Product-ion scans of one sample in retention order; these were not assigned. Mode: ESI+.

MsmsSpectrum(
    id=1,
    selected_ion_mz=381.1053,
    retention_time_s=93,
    mz=[94.063,123.072,134.166,202.047,203.049,207.884,210.050,213.037,228.064,247.056,286.783,295.102,296.106,304.129],
    intensity=[10,9,9,100,19,11,9,10,9,10,14,11,11,11]
)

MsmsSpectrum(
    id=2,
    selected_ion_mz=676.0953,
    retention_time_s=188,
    mz=[84.042,102.055,129.066,129.101,189.086,199.070,217.084,241.131,258.148,276.154,387.199,500.283,503.311,629.325],
    intensity=[35,38,38,100,62,55,77,34,54,43,61,46,43,83]
)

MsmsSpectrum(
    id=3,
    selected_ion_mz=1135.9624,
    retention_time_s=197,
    mz=[286.148,522.259,540.259,540.294,658.431,891.389,1028.974,1037.491,1037.681,1037.985,1047.037,1086.988,1087.483,1135.954],
    intensity=[25,24,40,19,23,22,19,25,21,49,24,27,21,100]
)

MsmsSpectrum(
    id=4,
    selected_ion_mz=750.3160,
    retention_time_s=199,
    mz=[102.055,136.075,147.113,173.130,183.151,268.091,310.173,311.177,421.208,540.264,629.324,698.349,716.358,740.376],
    intensity=[54,58,68,43,41,43,100,59,42,75,51,49,62,47]
)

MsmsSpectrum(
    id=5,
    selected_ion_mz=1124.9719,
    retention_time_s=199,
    mz=[310.179,439.221,540.276,541.262,829.443,1017.488,1026.494,1026.991,1066.466,1075.477,1075.979,1115.969,1123.269,1124.975],
    intensity=[46,21,22,21,28,21,31,39,33,34,35,26,31,100]
)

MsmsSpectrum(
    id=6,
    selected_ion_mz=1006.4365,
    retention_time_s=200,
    mz=[213.088,231.098,310.175,326.170,330.160,344.185,439.217,473.227,540.266,542.250,560.254,637.316,655.332,1006.438],
    intensity=[47,67,57,94,29,47,31,35,100,41,39,34,32,37]
)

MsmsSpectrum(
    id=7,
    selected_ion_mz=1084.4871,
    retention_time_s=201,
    mz=[147.115,231.096,310.177,311.178,540.268,579.003,757.828,829.432,976.874,1026.995,1035.501,1036.003,1080.315,1084.486],
    intensity=[17,18,43,19,27,20,18,20,22,25,26,38,16,100]
)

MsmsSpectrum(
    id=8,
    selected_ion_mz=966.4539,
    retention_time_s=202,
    mz=[86.097,213.087,231.098,308.161,310.176,312.157,326.171,344.181,473.225,524.234,540.267,542.247,560.256,966.454],
    intensity=[39,75,73,29,56,40,100,45,35,31,48,45,40,33]
)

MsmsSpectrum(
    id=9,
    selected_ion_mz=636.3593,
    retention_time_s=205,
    mz=[110.071,181.099,183.150,205.118,208.108,209.092,252.109,294.179,322.176,363.206,365.215,420.231,448.228,588.348],
    intensity=[100,29,68,32,29,33,58,45,37,36,37,56,34,32]
)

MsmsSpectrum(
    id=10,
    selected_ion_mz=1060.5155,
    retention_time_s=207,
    mz=[104.053,133.060,231.098,293.112,321.123,692.722,793.419,794.085,825.768,1035.773,1036.029,1056.014,1056.513,1060.511],
    intensity=[18,54,39,21,15,15,23,19,16,23,20,19,18,100]
)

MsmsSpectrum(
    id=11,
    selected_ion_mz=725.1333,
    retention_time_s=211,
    mz=[112.088,157.111,183.148,195.078,226.155,227.103,229.154,230.158,231.159,240.096,241.085,314.137,431.295,588.381],
    intensity=[6,4,11,4,5,4,100,13,4,5,4,4,5,4]
)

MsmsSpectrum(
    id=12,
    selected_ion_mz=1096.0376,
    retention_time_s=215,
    mz=[163.011,165.066,183.147,211.143,212.142,228.171,229.173,230.180,401.232,612.782,977.458,986.190,1050.989,1093.919],
    intensity=[12,12,30,25,12,100,19,12,13,13,14,13,12,21]
)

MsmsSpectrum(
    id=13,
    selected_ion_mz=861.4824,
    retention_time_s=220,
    mz=[84.079,115.086,169.132,171.149,172.152,197.131,198.123,199.143,211.148,226.118,310.216,312.227,338.203,600.263],
    intensity=[21,30,45,52,21,24,25,100,25,84,21,33,28,21]
)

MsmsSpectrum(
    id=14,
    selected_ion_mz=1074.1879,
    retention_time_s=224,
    mz=[86.098,87.100,138.055,183.149,184.149,189.124,211.145,244.095,286.176,287.180,302.169,385.246,386.249,812.695],
    intensity=[3,2,3,19,4,5,20,3,100,18,3,9,3,3]
)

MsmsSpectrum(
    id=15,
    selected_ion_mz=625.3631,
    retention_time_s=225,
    mz=[184.071,199.144,217.077,331.948,333.954,393.973,455.992,475.990,477.989,540.005,541.019,558.016,622.028,623.030],
    intensity=[3,5,3,5,3,5,6,4,6,15,6,7,100,36]
)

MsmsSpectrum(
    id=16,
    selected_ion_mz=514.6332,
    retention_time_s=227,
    mz=[129.103,157.100,169.134,171.115,181.095,197.102,197.132,199.107,214.129,263.139,264.142,268.173,285.207,296.172],
    intensity=[24,14,19,14,19,40,18,22,21,100,29,18,14,30]
)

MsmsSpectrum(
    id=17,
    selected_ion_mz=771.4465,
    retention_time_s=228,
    mz=[129.099,158.109,205.080,231.122,263.138,264.141,296.174,326.138,442.768,561.348,626.877,627.394,640.378,753.450],
    intensity=[50,20,27,19,100,19,24,19,21,19,19,21,32,27]
)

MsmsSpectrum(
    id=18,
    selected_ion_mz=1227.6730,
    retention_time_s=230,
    mz=[120.083,126.053,127.057,136.078,138.054,168.066,169.133,199.143,204.088,274.090,312.224,366.139,512.189,973.982],
    intensity=[16,17,15,17,100,55,17,16,61,18,30,46,21,17]
)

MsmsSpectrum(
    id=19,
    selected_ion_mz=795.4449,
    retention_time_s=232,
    mz=[171.111,185.090,198.122,217.132,226.117,244.165,245.127,286.144,339.201,507.223,582.362,591.829,648.871,769.436],
    intensity=[25,27,25,37,49,100,46,42,26,45,36,33,25,29]
)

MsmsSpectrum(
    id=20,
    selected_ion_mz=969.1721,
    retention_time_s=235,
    mz=[85.029,311.086,333.062,334.062,349.022,355.049,385.048,659.100,659.179,660.102,661.103,663.095,677.103,681.083],
    intensity=[4,7,25,5,11,4,32,100,8,39,15,5,6,10]
)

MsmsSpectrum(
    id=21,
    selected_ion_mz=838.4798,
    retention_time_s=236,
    mz=[169.133,171.148,197.128,198.124,199.145,211.144,226.119,244.166,310.212,312.227,409.280,584.308,584.802,682.370],
    intensity=[50,54,40,26,100,32,81,70,28,28,21,25,23,31]
)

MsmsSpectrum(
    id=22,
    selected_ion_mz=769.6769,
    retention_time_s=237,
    mz=[129.103,181.095,217.084,217.133,226.119,230.110,244.166,298.142,339.200,357.248,545.296,545.796,582.361,732.326],
    intensity=[43,40,38,65,41,33,100,47,61,54,33,32,43,27]
)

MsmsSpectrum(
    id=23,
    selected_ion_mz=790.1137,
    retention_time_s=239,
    mz=[129.102,181.097,217.134,226.120,244.166,245.128,339.202,507.224,582.359,583.366,725.443,753.444,754.444,770.473],
    intensity=[61,39,49,89,100,47,35,60,77,30,36,57,31,30]
)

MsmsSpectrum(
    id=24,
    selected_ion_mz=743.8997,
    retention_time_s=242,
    mz=[157.099,185.091,226.120,244.166,245.131,268.131,269.135,286.140,339.204,371.228,381.212,399.225,507.222,582.359],
    intensity=[38,78,39,30,34,98,24,100,40,26,46,32,42,43]
)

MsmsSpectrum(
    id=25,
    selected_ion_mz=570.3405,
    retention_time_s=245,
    mz=[86.098,93.072,104.106,105.107,125.000,133.064,136.084,184.074,326.017,351.247,452.247,552.330,553.329,570.339],
    intensity=[6,5,26,8,7,5,5,100,6,5,11,9,6,14]
)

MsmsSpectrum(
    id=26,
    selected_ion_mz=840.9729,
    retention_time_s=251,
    mz=[110.072,129.103,136.075,159.091,169.133,183.153,185.164,186.126,201.123,251.106,312.155,358.153,533.804,661.343],
    intensity=[22,28,100,35,19,21,21,19,19,23,21,20,18,17]
)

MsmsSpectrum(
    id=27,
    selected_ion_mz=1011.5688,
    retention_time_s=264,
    mz=[169.097,169.135,183.149,197.128,205.096,226.119,268.165,340.167,367.231,422.242,452.212,453.247,566.330,753.385],
    intensity=[32,25,24,26,32,74,100,26,29,35,27,27,36,27]
)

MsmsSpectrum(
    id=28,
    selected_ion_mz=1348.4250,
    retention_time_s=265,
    mz=[120.079,126.055,136.074,138.055,168.066,186.076,204.086,205.091,292.100,366.139,367.142,569.216,588.025,732.275],
    intensity=[20,17,24,100,32,24,87,14,14,66,18,12,12,11]
)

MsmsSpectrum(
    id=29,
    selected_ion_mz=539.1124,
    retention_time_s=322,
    mz=[107.052,184.073,223.067,394.104,408.076,422.089,452.104,466.055,480.094,481.099,483.099,511.110,519.326,539.112],
    intensity=[8,21,7,11,12,9,9,8,19,15,8,9,8,100]
)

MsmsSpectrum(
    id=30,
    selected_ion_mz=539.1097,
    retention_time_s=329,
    mz=[123.126,181.963,208.980,223.100,267.120,363.067,419.056,450.094,452.092,454.104,479.106,480.096,481.110,539.109],
    intensity=[13,13,12,14,12,12,13,21,13,21,12,15,20,100]
)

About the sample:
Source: Homo sapiens
Instrument: maXis
Method: RPLC positive mode, maXis impact HD
Material: breast milk
Data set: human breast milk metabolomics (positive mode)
